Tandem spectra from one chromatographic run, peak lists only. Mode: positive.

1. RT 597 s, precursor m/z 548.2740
++++ 70-100%	362.2127, 389.1451, 408.2557, 531.1851
+++ 30-70%	309.2747, 317.6571, 347.3005, 353.0931, 372.3241, 407.2747, 441.3088, 473.3105, 508.2906, 519.3247

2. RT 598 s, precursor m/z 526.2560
++++ 70-100%	138.1033, 140.0860, 287.1458, 386.6991, 419.2500, 444.1433
+++ 30-70%	153.1001, 184.1688, 210.0903, 254.0461, 292.0522, 408.8326, 508.4624, 517.2873

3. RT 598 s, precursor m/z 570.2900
++++ 70-100%	232.1277, 372.1864
+++ 30-70%	133.0837, 162.0234, 193.0577, 238.1850, 282.1314, 322.3216, 436.6848, 485.2873, 498.9988, 530.2255, 547.8128, 552.2934

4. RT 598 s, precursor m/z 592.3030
++++ 70-100%	307.0643
+++ 30-70%	174.0783, 221.1131, 273.1451, 287.1621, 335.1783, 339.1659, 437.2713, 452.2402, 476.2872, 479.2860, 506.0797, 547.2606, 552.3017

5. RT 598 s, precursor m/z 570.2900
++++ 70-100%	265.1441
+++ 30-70%	105.0687, 159.1090, 212.9957, 297.0677, 299.1212, 303.2225, 325.1225, 371.1625, 371.2805, 415.0831, 442.1702, 442.7128, 543.1402

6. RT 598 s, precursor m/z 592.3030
++++ 70-100%	193.2052, 421.2828
+++ 30-70%	89.0577, 117.9598, 126.9724, 159.0758, 207.1253, 292.1662, 450.0913, 505.2761, 506.2537, 540.8101, 570.8176, 574.3115

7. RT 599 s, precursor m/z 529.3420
++++ 70-100%	206.0488, 324.3234, 391.3648
++ 10-30%	324.3442, 325.3251, 365.1495, 392.3661, 406.1741, 529.3466
+ 0-10%	84.0838, 169.0814, 210.0855, 238.1268, 488.3007

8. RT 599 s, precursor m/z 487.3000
++++ 70-100%	365.1436, 365.1582
++ 10-30%	95.0919, 383.1480, 406.9947, 471.2523
+ 0-10%	261.1246, 289.1776, 319.1906, 321.1155, 349.1629, 429.1673, 447.0270, 465.7495

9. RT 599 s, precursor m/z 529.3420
++++ 70-100%	206.0468, 324.3275
+++ 30-70%	391.3599
++ 10-30%	207.0491, 325.3323, 365.1515, 391.3764
+ 0-10%	210.0807, 365.1395, 366.1502, 369.3860, 391.3876, 398.8880, 452.4160

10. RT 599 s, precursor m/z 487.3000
++++ 70-100%	365.1423
+++ 30-70%	365.1595
++ 10-30%	212.1442, 233.1561, 312.1353, 383.1556, 406.1744, 446.3170
+ 0-10%	217.0810, 220.2065, 249.9587, 361.0371, 400.9447, 408.1627

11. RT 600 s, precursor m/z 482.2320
++++ 70-100%	228.2053, 248.0747
+++ 30-70%	105.0723, 178.1141, 227.2009, 243.1282, 284.9940, 297.0992, 318.1680, 337.1700, 414.1548, 419.3506, 449.3738, 463.4455

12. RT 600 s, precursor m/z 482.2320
++++ 70-100%	227.2121
+++ 30-70%	114.0959, 227.1979, 441.2624, 441.3028
++ 10-30%	84.0140, 229.0431, 240.7836, 256.1685, 263.1045, 266.1869, 283.1815, 441.2318, 465.3234

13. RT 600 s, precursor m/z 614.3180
++++ 70-100%	227.2021, 384.0932
+++ 30-70%	105.0651, 149.0989, 228.2006, 301.0785, 301.1477, 367.3312, 409.3796, 414.2966, 441.7290, 569.8033
++ 10-30%	444.8546, 562.2861

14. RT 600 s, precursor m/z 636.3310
++++ 70-100%	102.0734, 426.8201, 445.0901, 555.4347
+++ 30-70%	228.2361, 250.9874, 271.1540, 389.8785, 431.5263, 493.3138, 556.1057, 587.7956, 595.3256, 614.3446

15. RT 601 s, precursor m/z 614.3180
++++ 70-100%	227.2021
++ 10-30%	228.2117, 283.2766, 575.0250, 603.1923
+ 0-10%	101.0742, 105.0652, 232.0922, 371.3746, 373.1744, 388.8607, 528.9264, 568.2246, 574.2355

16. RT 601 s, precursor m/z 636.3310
++++ 70-100%	175.1016, 552.6907, 593.0201
+++ 30-70%	358.1255, 456.0693, 484.1227, 514.9672
++ 10-30%	89.0584, 235.9415, 410.2348, 425.1947, 491.9436, 522.2656, 532.9219

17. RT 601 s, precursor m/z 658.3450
++++ 70-100%	227.1986
+++ 30-70%	123.9438, 133.0950, 134.0529, 227.2113, 414.0830, 421.1563, 493.2760, 619.0591
++ 10-30%	390.6879, 405.2152, 485.1713, 559.1274, 591.1375

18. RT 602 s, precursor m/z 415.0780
++++ 70-100%	206.1693, 209.1065, 260.1715, 260.1908, 375.1979
+++ 30-70%	123.1136, 136.0475, 161.1364, 245.1903, 270.1945, 291.0039, 334.8647, 369.1133, 397.2921

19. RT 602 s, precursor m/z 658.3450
++++ 70-100%	133.0883, 372.1838, 635.3126, 654.1452
+++ 30-70%	105.0663, 275.8115, 386.9164, 473.7421, 501.2528, 505.1042, 514.2546, 577.8117, 603.1109, 635.2856

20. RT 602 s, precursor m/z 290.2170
++++ 70-100%	202.1731
+++ 30-70%	117.0745, 132.0425, 132.9814, 133.0971, 166.1303, 166.9140, 182.1650, 189.0759, 206.1060, 206.9645, 221.1409, 249.0398, 260.1483

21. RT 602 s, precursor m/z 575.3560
++++ 70-100%	309.2472, 530.0920
+++ 30-70%	96.9269, 117.9576, 123.0780, 231.0368, 263.0167, 267.1344, 371.1268, 379.2180, 494.8964, 517.2391, 557.2835, 569.3267

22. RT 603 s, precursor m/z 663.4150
++++ 70-100%	371.1765, 539.0256, 581.0688
+++ 30-70%	195.1014, 315.1872, 326.1440, 363.1308, 429.2569, 451.3307, 493.4330, 576.9086, 605.0294, 614.2944, 645.4247

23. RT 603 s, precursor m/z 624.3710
++++ 70-100%	483.3663
+++ 30-70%	484.3734
++ 10-30%	483.3927
+ 0-10%	171.0996, 214.1442, 227.1334, 371.1729, 395.6643, 421.2106, 422.2356, 456.1343, 484.3506, 607.2098

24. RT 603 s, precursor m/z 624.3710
++++ 70-100%	483.3555, 483.3737
+++ 30-70%	484.3731
++ 10-30%	125.0936, 171.0964, 228.1392, 323.2621, 430.2621, 613.4373
+ 0-10%	303.2932, 355.1715, 371.1703, 452.3682, 541.0420

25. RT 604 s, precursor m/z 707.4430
++++ 70-100%	707.4346
+++ 30-70%	661.4183, 674.4442
++ 10-30%	102.0658, 134.0977, 348.1333, 467.1324, 534.6089, 538.0981, 557.1611, 577.3187, 607.7299, 610.7900, 630.1762

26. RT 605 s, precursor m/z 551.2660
++++ 70-100%	425.2166
+++ 30-70%	146.0199, 167.0592, 205.0166, 238.1229, 245.1253, 254.1249, 261.1536, 276.1424, 343.2231, 405.2043, 467.3297, 491.2386, 523.2621

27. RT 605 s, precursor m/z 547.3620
++++ 70-100%	259.1436, 273.1041, 392.8210, 467.3061, 506.3757
+++ 30-70%	180.1055, 358.2070, 379.2089, 381.2230, 395.2010, 397.3000, 418.0125, 433.2567, 498.2618

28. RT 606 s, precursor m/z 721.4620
++++ 70-100%	283.1230, 347.1635, 443.7089, 705.4158
+++ 30-70%	213.1128, 388.1561, 389.1439, 513.2135, 626.1880, 644.8522, 644.9994, 646.4600, 651.3857, 711.9171

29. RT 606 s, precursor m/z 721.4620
++++ 70-100%	264.9153, 547.8381
+++ 30-70%	116.0985, 194.1194, 278.2119, 325.1887, 484.9298, 552.2344, 553.3384, 560.3526, 622.2670, 649.6306, 654.1736, 664.3598

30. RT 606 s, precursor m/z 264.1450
++++ 70-100%	221.1210
+++ 30-70%	221.1329, 222.1247
++ 10-30%	68.0568, 166.0920, 195.1136, 207.0948, 208.1090, 208.1162, 221.1075, 222.1343, 236.1055, 249.0763, 250.1547

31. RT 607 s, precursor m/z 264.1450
++++ 70-100%	221.1212, 221.1334
++ 10-30%	120.9975, 133.0982, 206.0379, 207.1214, 222.1269, 235.1324, 236.0739, 236.1603
+ 0-10%	116.9157, 144.0974, 194.0994, 221.0680

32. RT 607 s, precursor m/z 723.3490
++++ 70-100%	723.3579
++ 10-30%	347.2050, 404.8474, 601.3956
+ 0-10%	197.0777, 259.0980, 359.2245, 491.0339, 614.2628, 620.0530, 635.1568, 641.1970, 643.0177, 652.4425

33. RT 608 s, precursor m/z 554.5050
++++ 70-100%	156.1361
+++ 30-70%	237.1370, 274.2351
++ 10-30%	80.9529, 112.1131, 121.0236, 320.1642, 337.9960, 394.2760, 401.4465, 422.3032, 429.1182, 499.2630, 541.7242

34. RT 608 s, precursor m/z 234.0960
++++ 70-100%	129.0718
+++ 30-70%	124.0923, 128.0636
++ 10-30%	81.0686, 107.0844, 115.0552, 129.0630, 141.0533, 152.1124, 153.0253, 156.0818, 156.0900, 193.1081, 206.0931

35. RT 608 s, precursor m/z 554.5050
++++ 70-100%	210.1620
+++ 30-70%	156.1422, 227.2093, 444.1653, 502.6111
++ 10-30%	134.0604, 167.1061, 267.0994, 271.1353, 294.2100, 345.2009, 397.1857, 431.1201, 495.4173

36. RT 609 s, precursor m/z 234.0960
++++ 70-100%	129.0719, 156.0850
++ 10-30%	66.0349, 115.0522, 118.9967, 124.0846, 124.1170, 147.1174, 156.0642, 161.0778, 176.1417, 204.0815, 220.1260, 232.1111

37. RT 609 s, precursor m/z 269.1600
++++ 70-100%	171.0832, 213.1301
++ 10-30%	81.0736, 121.0720, 128.0639, 143.0891, 170.1100, 172.0853, 173.1362, 185.1339, 227.1430, 255.1222
+ 0-10%	155.0926, 213.1613

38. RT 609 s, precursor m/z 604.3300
++++ 70-100%	604.3312
++ 10-30%	523.3032
+ 0-10%	124.9537, 203.0570, 228.1463, 238.1404, 243.1085, 295.1946, 319.2208, 434.2556, 465.1063, 470.2287, 503.2124, 549.0427

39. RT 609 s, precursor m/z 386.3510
++++ 70-100%	147.1109, 196.1159
+++ 30-70%	141.0535, 171.0856, 179.0642, 219.1743, 233.1592, 236.1567, 253.1658, 257.9946, 299.1070, 318.1311, 345.1258, 345.2207

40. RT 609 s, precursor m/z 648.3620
++++ 70-100%	371.1726, 371.2587, 522.2960
+++ 30-70%	162.0777, 177.1115, 339.1461, 363.1855, 440.1861, 506.8012, 533.2630, 581.3583, 607.1523, 612.4670, 630.3176

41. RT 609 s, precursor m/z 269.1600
++++ 70-100%	171.0799, 213.1277
++ 10-30%	93.0707, 100.9988, 143.0898, 149.1271, 156.9878, 170.1198, 171.0912, 183.1264, 211.1162, 214.1448, 227.1428, 241.1755

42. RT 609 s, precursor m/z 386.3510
++++ 70-100%	254.1625, 341.1779, 345.1849, 345.2025, 345.2439
+++ 30-70%	123.0487, 134.0739, 147.1120, 149.0961, 193.0764, 274.1493, 304.1420, 327.1838, 369.3024

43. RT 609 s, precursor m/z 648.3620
++++ 70-100%	648.3715
++ 10-30%	520.9102
+ 0-10%	133.0816, 221.0852, 257.1483, 281.1595, 346.2607, 352.0790, 367.1287, 522.3101, 563.2436, 621.3422, 631.1264, 637.7324

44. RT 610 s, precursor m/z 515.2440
++++ 70-100%	184.1127, 351.1351, 457.1479, 466.7802
+++ 30-70%	107.0495, 224.8583, 239.0714, 314.0843, 325.2236, 330.1848, 353.1843, 376.7331, 387.8893, 403.2086

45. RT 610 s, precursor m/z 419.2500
++++ 70-100%	149.0283
+++ 30-70%	95.0955, 119.0867, 140.0355, 293.1418, 308.1779, 317.2691, 337.2108, 378.3102, 379.1505, 401.3218, 401.3673
++ 10-30%	257.1882, 261.2172

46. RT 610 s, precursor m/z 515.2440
++++ 70-100%	149.1575, 506.2802
+++ 30-70%	123.9430, 136.0537, 185.1350, 266.0908, 314.1087, 321.1555, 338.9221, 351.1225, 357.7679, 364.0976, 475.1219, 498.4387

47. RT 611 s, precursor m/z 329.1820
++++ 70-100%	187.1140
++ 10-30%	213.1261, 227.1418
+ 0-10%	145.0656, 171.0758, 188.1181, 214.1329, 269.1878

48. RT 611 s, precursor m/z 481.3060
++++ 70-100%	121.1039, 165.0831, 225.8653, 441.2836
+++ 30-70%	134.0744, 183.1562, 233.1511, 245.1989, 281.1324, 302.8387, 343.2218, 359.1570, 407.2417, 424.1832

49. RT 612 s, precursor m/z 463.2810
++++ 70-100%	167.1234, 341.3282, 381.0287, 381.2195, 405.2803, 417.3669
+++ 30-70%	205.1985, 216.8798, 268.2201, 293.2142, 336.2480, 337.1519, 340.7818, 435.2684

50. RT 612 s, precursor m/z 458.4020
++++ 70-100%	339.3231
+++ 30-70%	339.3366
++ 10-30%	146.1055, 214.9804, 335.1456
+ 0-10%	120.0428, 151.0938, 165.0956, 180.9581, 204.1255, 245.0872, 246.8771, 336.1584, 377.1938

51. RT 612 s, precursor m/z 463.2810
++++ 70-100%	210.1587, 429.1957, 446.2829
+++ 30-70%	80.9437, 123.1254, 200.2012, 263.0991, 293.0689, 302.1098, 312.3269, 340.2063, 381.2141, 389.2251, 391.2176

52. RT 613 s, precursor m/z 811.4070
++++ 70-100%	811.4041
++ 10-30%	649.3073, 728.9798, 765.4821
+ 0-10%	344.9543, 345.1377, 469.1332, 497.3813, 667.4003, 671.6769, 683.9795, 767.3515, 770.9643, 771.0033

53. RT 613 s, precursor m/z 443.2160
++++ 70-100%	244.1506
+++ 30-70%	81.0789, 244.1395, 274.0721, 367.2244, 403.1777
++ 10-30%	67.0586, 109.1091, 224.0341, 275.1175, 276.1142, 311.2030, 384.2120, 385.2354

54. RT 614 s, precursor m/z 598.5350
++++ 70-100%	200.1665
+++ 30-70%	166.0988, 200.1586, 269.2077, 301.0864, 371.1678, 372.1836, 383.3866, 433.1909, 456.1000, 563.3411
++ 10-30%	157.9968, 414.2900, 554.4898

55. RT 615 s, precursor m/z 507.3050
++++ 70-100%	467.2022
+++ 30-70%	355.0726, 385.1173
++ 10-30%	219.0731, 311.0925, 353.0433, 355.0916, 384.1324, 445.3300, 468.2187
+ 0-10%	265.1658, 358.1616, 385.8159, 410.2197

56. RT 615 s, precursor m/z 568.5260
++++ 70-100%	568.5274
++ 10-30%	184.1678, 235.1077, 305.2395, 383.1839, 418.1467, 427.8155, 471.0724, 551.3790
+ 0-10%	127.0061, 368.3575, 400.7282, 501.1300, 549.6205

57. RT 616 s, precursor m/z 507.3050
++++ 70-100%	385.1167
+++ 30-70%	104.0667, 198.9630, 203.0497, 355.0732, 355.1085, 383.1409, 467.2050, 467.2411
++ 10-30%	425.1003, 426.1542, 467.2231, 468.2262, 489.4619

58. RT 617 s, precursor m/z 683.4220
++++ 70-100%	180.1819, 336.8919, 371.2099, 417.1293, 604.4849, 627.3535, 674.9344
+++ 30-70%	367.0121, 405.2691, 540.3345, 552.6890, 598.0587, 604.2531, 610.0682

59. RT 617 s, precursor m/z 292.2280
++++ 70-100%	166.9356, 168.9089, 193.0238
+++ 30-70%	82.0652, 91.0587, 94.0700, 109.0631, 109.1048, 126.0948, 136.1270, 161.9769, 209.0928, 275.1739, 292.2267

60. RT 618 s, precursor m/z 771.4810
++++ 70-100%	771.4790
+ 0-10%	282.2098, 468.8683, 473.2802, 555.7146, 557.6833, 585.0775, 639.4424, 683.3018, 687.0381, 689.9122, 691.2137, 732.6313, 745.3421

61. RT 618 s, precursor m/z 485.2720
++++ 70-100%	116.9174, 218.0676, 366.1819, 371.1639, 449.3031, 467.3152, 467.4120, 468.4300
+++ 30-70%	200.8688, 287.0971, 361.1728, 363.1562, 387.1384, 409.3408

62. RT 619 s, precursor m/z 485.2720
++++ 70-100%	485.2713
+++ 30-70%	212.9111, 295.1081
++ 10-30%	93.0650, 153.0931, 171.0475, 193.9198, 249.0142, 256.2484, 276.1963, 356.2982, 399.1154, 431.1540, 465.2301

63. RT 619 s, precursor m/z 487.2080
++++ 70-100%	365.1457
++ 10-30%	142.9441
+ 0-10%	157.0966, 172.1282, 178.9051, 189.1690, 198.0592, 267.1252, 272.8432, 329.2438, 373.2598, 399.1775, 405.4840, 465.2583

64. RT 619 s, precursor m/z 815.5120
++++ 70-100%	685.0463
+++ 30-70%	112.1160, 290.6993, 313.1778, 439.7749, 471.2082, 513.9244, 662.2593, 695.4814, 706.9418, 734.9813, 771.0107, 798.5242
++ 10-30%	598.0450

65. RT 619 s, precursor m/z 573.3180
++++ 70-100%	371.1713
+++ 30-70%	147.0534, 256.9985, 314.2628, 321.0750, 371.1584, 419.2239, 431.0374, 554.4083
++ 10-30%	316.7395, 366.2152, 491.0826, 513.3760, 541.2720

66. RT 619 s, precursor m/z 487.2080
++++ 70-100%	365.1441
++ 10-30%	353.9269, 446.1179
+ 0-10%	80.9477, 149.0220, 203.0209, 289.1151, 324.1741, 362.8345, 384.3296, 393.2505, 395.2467, 441.1703, 480.6663

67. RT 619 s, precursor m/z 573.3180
++++ 70-100%	371.1729, 401.7469, 477.2212, 488.2383
+++ 30-70%	125.0380, 125.0637, 193.0704, 265.2117, 275.1270, 278.8916, 421.1240, 455.4964, 458.3289, 533.2188

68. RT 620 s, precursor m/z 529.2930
++++ 70-100%	365.1507
+++ 30-70%	215.1047, 488.2424
++ 10-30%	108.0568, 110.0304, 196.1058, 196.1672, 257.0285, 366.1924, 378.2203, 387.1407, 410.8758, 418.7806, 438.2392

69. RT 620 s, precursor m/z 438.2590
++++ 70-100%	200.1277
+++ 30-70%	139.0404, 159.1148, 170.9938, 201.0941, 217.1283, 223.1495, 283.1794, 329.2115, 357.1490
++ 10-30%	145.0974, 180.8994, 307.2473, 393.2154

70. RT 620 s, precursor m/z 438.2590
++++ 70-100%	145.1044
+++ 30-70%	110.1017, 174.1286, 195.1278, 229.0492, 287.1064, 351.7253
++ 10-30%	173.1682, 174.0815, 231.0672, 282.2865, 320.7918, 356.1728, 371.1662

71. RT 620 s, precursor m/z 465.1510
++++ 70-100%	385.3001
++ 10-30%	383.1611, 385.2751, 386.2999
+ 0-10%	95.0848, 123.0852, 180.0089, 198.0448, 207.0206, 297.2346, 326.8336, 336.9202, 373.1468, 378.1935

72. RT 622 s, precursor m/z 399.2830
++++ 70-100%	301.1261, 319.2206, 356.0204
+++ 30-70%	110.1048, 189.1050, 249.1493, 257.0785, 297.1512, 298.1857, 311.2010, 315.1622, 355.2591, 358.1035, 359.2114

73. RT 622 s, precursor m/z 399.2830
++++ 70-100%	176.0781, 359.2009, 359.2547
+++ 30-70%	133.0670, 164.9241, 171.0023, 205.2000, 316.1719, 318.3290, 359.1555, 359.1866, 359.2225, 382.2976, 392.4779

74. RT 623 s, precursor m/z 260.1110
++++ 70-100%	245.1200
+++ 30-70%	117.0793, 246.1264
++ 10-30%	79.0595, 118.0541, 177.0628, 189.1101, 201.0536, 213.1230, 230.1014, 232.1219, 243.1873, 245.0541, 246.1116

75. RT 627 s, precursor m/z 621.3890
++++ 70-100%	621.3823
++ 10-30%	193.1015, 215.1837, 291.1041, 399.2592, 423.2413, 483.2976, 485.1090, 610.9266
+ 0-10%	297.2405, 480.1101, 533.3709, 538.9569, 546.8849

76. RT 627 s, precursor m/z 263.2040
++++ 70-100%	81.0708, 207.1033
+++ 30-70%	109.1028, 135.1200
++ 10-30%	67.0583, 77.0396, 91.0612, 97.1040, 118.9215, 123.1194, 128.0655, 136.9340, 163.1501, 234.1035

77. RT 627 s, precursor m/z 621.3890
++++ 70-100%	249.1508, 425.3565, 477.2925, 523.0397
+++ 30-70%	240.2357, 367.2051, 381.8723, 388.1830, 442.1557, 499.0971, 541.2828, 545.2885, 550.3252, 582.2028

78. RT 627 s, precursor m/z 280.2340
++++ 70-100%	81.0715, 95.0871
+++ 30-70%	69.0729, 93.0730, 105.0714, 109.1020, 119.0857, 133.1035
++ 10-30%	79.0540, 83.0868, 97.1022, 123.1200, 147.1174, 202.0531

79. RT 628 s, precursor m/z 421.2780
++++ 70-100%	374.3060
++ 10-30%	281.1805, 375.3037
+ 0-10%	95.0513, 179.1130, 181.0629, 263.0900, 265.1953, 289.1643, 294.1843, 334.9846, 339.1383, 380.6936, 421.2723

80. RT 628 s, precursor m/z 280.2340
++++ 70-100%	81.0709, 95.0856
+++ 30-70%	91.0545, 105.0717, 109.1011, 119.0865, 133.1019
++ 10-30%	67.0556, 69.0704, 95.0930, 97.1035, 107.0858, 121.1047, 147.1193

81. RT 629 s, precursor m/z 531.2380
++++ 70-100%	313.1766
+++ 30-70%	424.0883
++ 10-30%	159.1149, 177.1102, 277.1107, 336.1012, 389.3186, 390.1685, 408.6973, 449.1404, 458.2574, 474.3274, 511.2093, 521.0698

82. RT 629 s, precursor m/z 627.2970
++++ 70-100%	232.9170, 610.4038
+++ 30-70%	110.0350, 152.0794, 168.1375, 221.1405, 299.2039, 367.2083, 395.7411, 499.2405, 517.7540, 520.9010, 561.7036, 587.6830

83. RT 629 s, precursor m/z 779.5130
++++ 70-100%	779.5214
++ 10-30%	335.2143, 341.2622, 431.1552, 605.4428, 690.7938
+ 0-10%	388.1761, 455.2371, 620.3224, 696.9628, 698.3514, 712.2158, 727.8580, 777.3771

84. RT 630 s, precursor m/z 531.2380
++++ 70-100%	402.1978
+++ 30-70%	55.0541, 217.0141, 263.1701, 285.8544, 364.1978, 367.2020, 383.9338, 418.1705, 423.3429, 427.4369, 447.3403, 491.3221, 496.3400

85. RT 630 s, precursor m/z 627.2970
++++ 70-100%	564.3921, 568.1752, 610.2642
+++ 30-70%	89.0633, 110.0283, 196.1242, 241.1814, 305.0895, 361.1709, 420.0259, 526.2249, 586.2742, 610.5027, 610.5215

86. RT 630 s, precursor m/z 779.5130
++++ 70-100%	779.5175
+ 0-10%	87.0454, 249.1503, 336.1608, 368.1958, 381.7211, 428.0772, 465.1094, 604.7330, 611.7828, 619.7738, 644.3352, 696.7703, 709.2831

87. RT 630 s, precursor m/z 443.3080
++++ 70-100%	247.1842
+++ 30-70%	89.0618, 107.9658, 121.1030, 163.1199, 173.1327, 226.0840, 250.9368, 260.1432, 276.1126, 343.1887, 344.1974, 392.4519, 402.2039

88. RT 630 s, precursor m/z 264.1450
++++ 70-100%	207.1131
+++ 30-70%	91.0640, 178.0715, 207.1044, 208.1209, 264.1443
++ 10-30%	95.0879, 124.0873, 131.0779, 133.1067, 164.8693, 223.9853, 260.2393, 262.1631

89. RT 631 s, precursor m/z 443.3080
++++ 70-100%	317.1063
+++ 30-70%	162.0792, 196.1313, 201.1597, 242.9471, 302.1849, 305.9005, 383.2964
++ 10-30%	184.1014, 192.1223, 305.0044, 311.3581, 402.3018, 426.3011

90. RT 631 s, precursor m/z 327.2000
++++ 70-100%	159.1202
+++ 30-70%	155.0842, 163.1503, 198.1278, 250.0008, 296.7821, 309.1975, 310.1461, 311.0993
++ 10-30%	144.0059, 179.0846, 179.1801, 236.1503, 267.1360

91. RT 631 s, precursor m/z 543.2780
++++ 70-100%	128.1469, 159.0865, 315.0787, 461.2379, 470.1669
+++ 30-70%	82.9479, 262.0168, 277.2262, 343.2122, 353.2085, 354.2009, 376.2201, 412.7860, 464.2662

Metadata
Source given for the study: cover crops
Preparation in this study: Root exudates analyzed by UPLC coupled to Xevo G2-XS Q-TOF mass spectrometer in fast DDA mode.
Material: root exudate
Data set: CoverCrop RootExudates LCMS/MS DDA
